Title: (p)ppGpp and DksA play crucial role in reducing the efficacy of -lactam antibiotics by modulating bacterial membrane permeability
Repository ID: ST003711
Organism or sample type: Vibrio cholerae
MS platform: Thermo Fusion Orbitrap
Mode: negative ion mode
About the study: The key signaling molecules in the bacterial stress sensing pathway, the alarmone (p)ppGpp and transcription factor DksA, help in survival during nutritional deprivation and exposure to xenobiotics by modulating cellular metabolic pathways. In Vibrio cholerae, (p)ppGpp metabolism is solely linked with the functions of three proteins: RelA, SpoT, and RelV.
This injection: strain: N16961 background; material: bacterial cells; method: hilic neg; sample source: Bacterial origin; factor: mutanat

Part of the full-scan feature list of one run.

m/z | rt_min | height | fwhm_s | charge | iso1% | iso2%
672.971 | 7.23 | 1.7e5 | 7 | - | - | -
634.994 | 7.23 | 1.2e5 | 7 | - | - | -
178.973 | 7.23 | 8.1e4 | 12 | - | - | -
140.995 | 7.23 | 7.2e4 | 7 | - | - | -
118.969 | 7.26 | 1.5e5 | 32 | - | - | -
248.997 | 7.29 | 1.7e5 | 25 | - | - | -
280.979 | 7.29 | 1.5e5 | 23 | 1 | 10 | -
680.958 | 7.29 | 7.4e4 | 25 | - | - | -
116.972 | 7.31 | 4.3e5 | 17 | - | - | -
362.982 | 7.31 | 1.8e5 | 21 | - | - | -
127.001 | 7.34 | 8.0e6 | 25 | 1 | 3 | 1
331.000 | 7.34 | 3.0e5 | 23 | - | - | -
140.996 | 7.34 | 2.1e5 | 7 | - | - | -
112.985 | 7.34 | 2.0e5 | 23 | - | - | -
358.995 | 7.34 | 1.8e5 | 21 | 1 | 13 | -
614.986 | 7.34 | 9.9e4 | 21 | - | - | -
762.961 | 7.34 | 8.5e4 | 23 | 1 | 25 | -
291.008 | 7.37 | 3.2e6 | 21 | 1 | 8 | 2
345.016 | 7.37 | 2.2e6 | 23 | - | - | -
263.013 | 7.37 | 1.8e6 | 23 | 1 | 7 | -
209.004 | 7.37 | 1.3e6 | 21 | 1 | 6 | -
374.014 | 7.37 | 2.8e5 | 21 | 1 | 22 | -
141.038 | 7.37 | 2.7e5 | 16 | - | - | -
276.992 | 7.37 | 1.7e5 | 21 | - | - | -
141.033 | 7.37 | 1.5e5 | 23 | - | - | -
141.463 | 7.37 | 1.4e5 | 11 | - | - | -
440.998 | 7.37 | 1.3e5 | 19 | - | - | -
523.001 | 7.37 | 9.9e4 | 19 | 1 | 13 | -
586.974 | 7.37 | 9.6e4 | 18 | - | - | -
772.995 | 7.37 | 8.8e4 | 16 | - | - | -
140.574 | 7.37 | 6.9e4 | 19 | - | - | -
142.020 | 7.40 | 4.3e6 | 23 | 1 | 1 | 1
724.985 | 7.40 | 1.6e5 | 18 | 1 | 22 | -
413.003 | 7.40 | 1.4e5 | 21 | 1 | 14 | -
140.998 | 7.40 | 1.2e5 | 14 | - | - | -
526.988 | 7.40 | 1.1e5 | 19 | - | - | -
813.997 | 7.40 | 8.3e4 | 12 | - | - | -
605.004 | 7.40 | 7.3e4 | 18 | - | - | -
143.021 | 7.43 | 7.3e5 | 23 | 1 | 4 | -
697.999 | 7.43 | 3.0e5 | 12 | 1 | 14 | -
124.001 | 7.43 | 2.1e5 | 14 | - | - | -
642.981 | 7.43 | 2.0e5 | 19 | 1 | 14 | -
560.978 | 7.43 | 1.8e5 | 19 | 1 | 15 | -
806.988 | 7.43 | 1.4e5 | 19 | - | - | -
844.965 | 7.43 | 1.3e5 | 19 | 1 | 20 | -
141.034 | 7.43 | 1.2e5 | 23 | - | - | -
649.989 | 7.43 | 1.0e5 | 14 | 2 | 40 | -
396.972 | 7.43 | 1.0e5 | 23 | - | - | -
970.995 | 7.43 | 8.9e4 | 12 | - | - | -
594.990 | 7.43 | 6.9e4 | 14 | - | - | -
305.023 | 7.46 | 3.0e7 | 19 | 1 | 9 | 2
387.026 | 7.46 | 2.5e7 | 18 | 1 | 11 | 2
223.020 | 7.46 | 1.7e7 | 21 | 1 | 6 | 1
469.029 | 7.46 | 1.6e7 | 16 | 1 | 14 | 3
551.032 | 7.46 | 1.1e7 | 14 | 1 | 16 | 3
633.036 | 7.46 | 6.8e6 | 14 | 1 | 17 | 4
715.039 | 7.46 | 4.1e6 | 12 | 1 | 19 | 4
373.011 | 7.46 | 3.0e6 | 19 | - | - | -
455.014 | 7.46 | 2.0e6 | 19 | 1 | 11 | 3
537.017 | 7.46 | 1.6e6 | 19 | 1 | 13 | 4
656.997 | 7.46 | 1.5e6 | 16 | 1 | 14 | 4
797.042 | 7.46 | 1.4e6 | 11 | 1 | 21 | 5
574.994 | 7.46 | 1.4e6 | 18 | 1 | 13 | 3
427.019 | 7.46 | 1.2e6 | 19 | 1 | 11 | 3
739.000 | 7.46 | 1.0e6 | 16 | 1 | 19 | 6
619.020 | 7.46 | 1.0e6 | 18 | 1 | 18 | 4
509.022 | 7.46 | 9.6e5 | 19 | 1 | 15 | 3
821.003 | 7.46 | 8.9e5 | 14 | 1 | 19 | 6
492.991 | 7.46 | 8.7e5 | 19 | 1 | 13 | 3
903.007 | 7.46 | 8.2e5 | 12 | 1 | 21 | 6
410.988 | 7.46 | 7.1e5 | 23 | 1 | 10 | -
879.045 | 7.46 | 6.8e5 | 12 | 1 | 23 | 5
701.023 | 7.46 | 6.5e5 | 16 | 1 | 17 | 4
985.010 | 7.46 | 5.3e5 | 11 | 1 | 21 | -
591.025 | 7.46 | 3.3e5 | 18 | 1 | 14 | -
961.048 | 7.46 | 3.3e5 | 11 | 1 | 30 | 9
615.995 | 7.46 | 2.5e5 | 14 | - | - | -
783.026 | 7.46 | 2.4e5 | 14 | 1 | 21 | -
780.002 | 7.46 | 2.3e5 | 12 | - | - | -
809.023 | 7.46 | 2.1e5 | 12 | 1 | 14 | -
768.021 | 7.46 | 1.9e5 | 11 | - | - | -
926.968 | 7.46 | 1.8e5 | 16 | 1 | 22 | -
850.024 | 7.46 | 1.7e5 | 11 | - | - | -
727.020 | 7.46 | 1.6e5 | 11 | - | - | -
668.978 | 7.46 | 1.6e5 | 19 | - | - | -
141.001 | 7.46 | 1.6e5 | 23 | - | - | -
891.026 | 7.46 | 1.5e5 | 11 | - | - | -
862.005 | 7.46 | 1.4e5 | 12 | 1 | 21 | -
495.006 | 7.46 | 1.4e5 | 19 | 1 | 16 | -
750.981 | 7.46 | 1.4e5 | 18 | - | - | -
932.028 | 7.46 | 1.3e5 | 11 | - | - | -
709.979 | 7.46 | 1.3e5 | 18 | 2 | 43 | -
739.502 | 7.46 | 1.2e5 | 12 | - | - | -
791.982 | 7.46 | 1.2e5 | 16 | - | - | -
888.991 | 7.46 | 1.2e5 | 14 | 1 | 32 | -
865.030 | 7.46 | 1.2e5 | 12 | 1 | 25 | -
478.975 | 7.46 | 1.2e5 | 23 | - | - | -
778.993 | 7.46 | 1.2e5 | 19 | - | - | -
690.992 | 7.46 | 1.1e5 | 18 | - | - | -
944.008 | 7.46 | 1.1e5 | 11 | - | - | -
